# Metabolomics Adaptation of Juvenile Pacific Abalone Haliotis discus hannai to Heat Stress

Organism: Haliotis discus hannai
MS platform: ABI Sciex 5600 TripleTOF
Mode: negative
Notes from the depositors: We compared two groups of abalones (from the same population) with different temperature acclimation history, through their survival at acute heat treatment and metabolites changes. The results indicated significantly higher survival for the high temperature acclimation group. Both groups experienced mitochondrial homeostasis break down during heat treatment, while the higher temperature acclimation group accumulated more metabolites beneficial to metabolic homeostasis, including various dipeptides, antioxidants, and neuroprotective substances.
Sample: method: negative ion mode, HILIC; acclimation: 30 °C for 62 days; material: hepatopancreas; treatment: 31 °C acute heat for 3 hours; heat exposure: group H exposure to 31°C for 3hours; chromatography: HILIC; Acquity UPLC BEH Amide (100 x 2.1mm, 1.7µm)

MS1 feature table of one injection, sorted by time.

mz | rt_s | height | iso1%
357.027 | 11 | 3.6e2 | -
375.240 | 11 | 3.0e2 | -
280.250 | 11 | 2.6e2 | -
266.921 | 11 | 2.5e2 | -
299.041 | 12 | 1.0e3 | -
134.900 | 12 | 7.0e2 | -
289.193 | 12 | 4.4e2 | -
205.168 | 12 | 4.1e2 | -
148.046 | 12 | 4.0e2 | -
374.239 | 12 | 3.9e2 | -
352.235 | 12 | 3.0e2 | -
302.875 | 12 | 2.6e2 | -
503.353 | 12 | 2.3e2 | -
192.040 | 12 | 2.1e2 | -
231.952 | 12 | 1.3e3 | -
339.342 | 12 | 5.1e2 | -
440.355 | 12 | 4.3e2 | -
368.377 | 12 | 3.8e2 | -
292.904 | 12 | 3.0e2 | -
374.897 | 12 | 2.8e2 | -
335.066 | 12 | 2.7e2 | -
368.225 | 12 | 2.4e2 | -
342.931 | 12 | 1.3e2 | -
452.355 | 12 | 9.5e2 | -
323.183 | 12 | 5.8e2 | -
473.307 | 12 | 3.5e2 | -
278.022 | 12 | 3.4e2 | -
268.914 | 12 | 3.3e2 | -
334.911 | 12 | 2.9e2 | -
530.348 | 12 | 2.5e2 | -
109.045 | 12 | 2.1e2 | -
425.381 | 12 | 2.0e2 | -
292.156 | 12 | 1.3e3 | -
278.162 | 12 | 5.0e2 | -
102.068 | 12 | 4.4e2 | -
114.024 | 12 | 4.2e2 | -
372.270 | 12 | 2.8e2 | -
480.935 | 12 | 2.2e2 | -
251.158 | 13 | 7.5e2 | -
215.014 | 13 | 4.7e2 | -
262.883 | 13 | 4.5e2 | -
315.171 | 13 | 4.0e2 | -
424.194 | 13 | 4.0e2 | -
329.167 | 13 | 3.9e2 | -
376.217 | 13 | 3.8e2 | -
349.256 | 13 | 3.8e2 | -
398.122 | 13 | 3.5e2 | -
316.199 | 13 | 2.6e2 | -
453.326 | 13 | 2.4e2 | -
397.356 | 13 | 1.7e2 | -
246.910 | 13 | 7.0e2 | -
169.094 | 13 | 6.8e2 | -
159.073 | 13 | 5.7e2 | -
308.200 | 13 | 5.5e2 | -
362.239 | 13 | 4.9e2 | -
266.917 | 13 | 4.4e2 | -
247.014 | 13 | 4.2e2 | -
193.095 | 13 | 4.1e2 | -
477.326 | 13 | 3.9e2 | -
330.997 | 13 | 3.3e2 | -
105.024 | 13 | 3.2e2 | -
313.924 | 13 | 2.8e2 | -
349.872 | 13 | 2.3e2 | -
109.947 | 13 | 2.2e2 | -
242.188 | 13 | 1.2e3 | -
113.005 | 13 | 7.2e2 | -
243.144 | 13 | 6.0e2 | -
395.406 | 13 | 4.4e2 | -
459.354 | 13 | 4.3e2 | -
513.354 | 13 | 3.6e2 | -
334.166 | 13 | 3.4e2 | -
336.925 | 13 | 2.8e2 | -
302.879 | 13 | 2.5e2 | -
421.247 | 13 | 5.9e2 | -
233.935 | 13 | 5.6e2 | -
207.961 | 13 | 4.6e2 | -
118.046 | 13 | 4.1e2 | -
283.152 | 13 | 3.7e2 | -
332.285 | 13 | 3.2e2 | -
352.996 | 13 | 3.2e2 | -
168.038 | 13 | 3.0e2 | -
364.239 | 13 | 2.8e2 | -
383.159 | 13 | 2.6e2 | -
480.932 | 13 | 2.2e2 | -
266.164 | 13 | 1.1e3 | -
251.161 | 13 | 8.4e2 | -
151.006 | 13 | 8.1e2 | -
316.202 | 13 | 5.4e2 | -
199.014 | 13 | 4.7e2 | -
372.084 | 13 | 4.3e2 | -
130.092 | 13 | 4.3e2 | -
428.890 | 13 | 3.5e2 | -
326.866 | 13 | 3.4e2 | -
374.893 | 13 | 3.0e2 | -
236.926 | 13 | 1.9e2 | -
239.984 | 14 | 9.9e2 | -
348.219 | 14 | 5.2e2 | -
220.900 | 14 | 3.9e2 | -
367.262 | 14 | 3.9e2 | -
196.163 | 14 | 3.6e2 | -
307.175 | 14 | 3.6e2 | -
189.050 | 14 | 3.4e2 | -
373.219 | 14 | 3.3e2 | -
368.854 | 14 | 2.6e2 | -
332.933 | 14 | 2.4e2 | -
475.329 | 14 | 8.7e2 | -
131.041 | 14 | 6.6e2 | -
465.325 | 14 | 5.7e2 | -
218.998 | 14 | 5.2e2 | -
252.183 | 14 | 5.0e2 | -
377.177 | 14 | 4.0e2 | -
424.198 | 14 | 3.6e2 | -
301.192 | 14 | 3.2e2 | -
346.992 | 14 | 3.1e2 | -
352.232 | 14 | 2.1e2 | -
163.904 | 14 | 1.9e2 | -
324.197 | 14 | 5.2e2 | -
286.906 | 14 | 3.7e2 | -
193.034 | 14 | 3.6e2 | -
274.950 | 14 | 2.9e2 | -
378.176 | 14 | 2.6e2 | -
366.862 | 14 | 2.0e2 | -
281.996 | 14 | 1.7e3 | -
353.215 | 14 | 1.1e3 | -
452.350 | 14 | 1.0e3 | -
240.071 | 14 | 9.1e2 | -
92.932 | 14 | 5.6e2 | -
161.050 | 14 | 4.1e2 | -
374.064 | 14 | 4.0e2 | -
379.271 | 14 | 4.0e2 | -
350.986 | 14 | 3.3e2 | -
516.358 | 14 | 3.0e2 | -
418.233 | 14 | 1.8e2 | -
242.233 | 14 | 9.3e2 | -
396.165 | 14 | 6.9e2 | -
268.143 | 14 | 6.8e2 | -
391.307 | 14 | 6.0e2 | -
271.197 | 14 | 5.9e2 | -
330.219 | 14 | 5.0e2 | -
209.138 | 14 | 4.4e2 | -
432.264 | 14 | 3.7e2 | -
316.936 | 14 | 3.7e2 | -
381.247 | 14 | 3.6e2 | -
221.163 | 15 | 1.7e3 | -
351.238 | 15 | 8.3e2 | -
264.172 | 15 | 7.9e2 | -
295.240 | 15 | 7.4e2 | -
299.162 | 15 | 6.8e2 | -
314.183 | 15 | 4.8e2 | -
473.304 | 15 | 3.6e2 | -
283.886 | 15 | 2.5e2 | -
375.056 | 15 | 1.8e2 | -
112.991 | 15 | 1.1e3 | -
367.376 | 15 | 8.0e2 | 33
333.195 | 15 | 7.4e2 | -
350.886 | 15 | 5.5e2 | -
282.981 | 15 | 3.8e2 | -
503.351 | 15 | 3.8e2 | -
352.991 | 15 | 3.2e2 | -
274.198 | 15 | 3.0e2 | -
394.995 | 15 | 2.3e2 | -
412.142 | 15 | 2.2e2 | -
395.167 | 15 | 2.1e2 | -
110.980 | 15 | 1.3e3 | -
262.152 | 15 | 7.1e2 | -
324.201 | 15 | 6.3e2 | -
397.244 | 15 | 6.0e2 | -
198.004 | 15 | 4.6e2 | -
278.998 | 15 | 4.0e2 | -
362.243 | 15 | 3.9e2 | -
278.162 | 15 | 3.6e2 | -
216.930 | 15 | 3.1e2 | -
164.017 | 15 | 2.8e2 | -
236.923 | 15 | 2.2e2 | -
400.122 | 15 | 1.9e2 | -
240.894 | 15 | 1.7e2 | -
445.104 | 15 | 1.5e2 | -
328.199 | 15 | 7.4e2 | -
260.891 | 15 | 3.6e2 | -
398.127 | 15 | 3.3e2 | -
466.328 | 15 | 2.7e2 | -
612.986 | 15 | 2.7e2 | -
356.186 | 15 | 2.4e2 | -
357.032 | 15 | 2.4e2 | -
216.925 | 15 | 2.2e2 | -
346.134 | 15 | 1.8e2 | -
228.942 | 16 | 1.2e3 | -
266.161 | 16 | 9.6e2 | -
166.022 | 16 | 9.2e2 | -
341.214 | 16 | 9.0e2 | -
200.183 | 16 | 7.8e2 | -
217.054 | 16 | 7.2e2 | -
180.041 | 16 | 5.1e2 | -
286.073 | 16 | 4.9e2 | -
256.973 | 16 | 4.9e2 | -
246.030 | 16 | 3.4e2 | -
352.878 | 16 | 3.0e2 | -
357.190 | 16 | 2.5e2 | -
397.351 | 16 | 1.9e2 | -
297.061 | 16 | 1.2e3 | -
